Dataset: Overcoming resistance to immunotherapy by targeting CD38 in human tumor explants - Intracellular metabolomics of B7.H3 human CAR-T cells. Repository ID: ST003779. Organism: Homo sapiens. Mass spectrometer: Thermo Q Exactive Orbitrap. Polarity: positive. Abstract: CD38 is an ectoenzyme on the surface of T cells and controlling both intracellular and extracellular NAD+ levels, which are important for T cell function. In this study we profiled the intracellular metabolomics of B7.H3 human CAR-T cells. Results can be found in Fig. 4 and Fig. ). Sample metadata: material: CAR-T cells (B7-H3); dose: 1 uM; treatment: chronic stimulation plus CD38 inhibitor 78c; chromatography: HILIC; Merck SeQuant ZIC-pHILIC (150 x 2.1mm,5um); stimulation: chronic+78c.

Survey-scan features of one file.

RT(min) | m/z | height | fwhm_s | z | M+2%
10.66 | 337.088 | 6.4e5 | 59 | - | -
10.66 | 171.040 | 3.7e5 | 12 | - | -
10.68 | 201.051 | 4.3e5 | 10 | - | -
10.70 | 472.167 | 4.4e5 | 11 | 1 | -
10.74 | 294.130 | 2.3e5 | 25 | - | -
10.76 | 260.197 | 1.8e6 | 14 | - | -
10.76 | 247.140 | 7.2e5 | 12 | - | -
10.76 | 146.045 | 5.0e5 | 11 | - | -
10.76 | 230.134 | 3.2e5 | 12 | - | -
10.78 | 145.061 | 4.9e5 | 11 | - | -
10.78 | 129.038 | 3.3e5 | 11 | - | -
10.80 | 522.205 | 3.7e5 | 24 | - | -
10.80 | 161.056 | 3.5e5 | 12 | - | -
10.80 | 527.160 | 3.5e5 | 19 | - | -
10.80 | 361.086 | 2.4e5 | 21 | - | -
10.82 | 339.104 | 1.2e6 | 34 | - | -
10.82 | 301.053 | 2.9e5 | 39 | - | -
10.84 | 335.074 | 2.4e5 | 11 | - | -
10.86 | 273.072 | 3.7e5 | 37 | - | -
10.88 | 261.121 | 4.0e5 | 44 | - | -
10.88 | 230.028 | 3.2e5 | 13 | - | -
10.90 | 236.124 | 5.8e5 | 16 | - | -
10.90 | 364.099 | 4.7e5 | 35 | - | -
10.92 | 369.055 | 1.6e6 | 13 | 1 | -
10.92 | 203.053 | 8.5e5 | 11 | - | -
10.92 | 710.037 | 2.6e5 | 8 | - | -
10.94 | 319.078 | 2.6e5 | 11 | - | -
10.94 | 560.926 | 2.6e5 | 18 | - | -
10.94 | 277.094 | 2.5e5 | 15 | - | -
10.96 | 529.971 | 1.6e6 | 15 | 1 | 18
10.96 | 706.084 | 5.1e5 | 33 | - | -
10.96 | 529.989 | 3.0e5 | 13 | - | -
10.98 | 571.000 | 9.4e5 | 15 | 1 | 16
10.98 | 551.953 | 2.8e5 | 14 | 1 | -
10.98 | 830.426 | 2.5e5 | 7 | - | -
11.02 | 618.200 | 6.0e5 | 32 | - | -
11.02 | 706.227 | 5.9e5 | 29 | - | -
11.02 | 128.954 | 4.0e5 | 27 | - | -
11.02 | 712.008 | 3.9e5 | 6 | - | -
11.02 | 376.136 | 2.6e5 | 34 | - | -
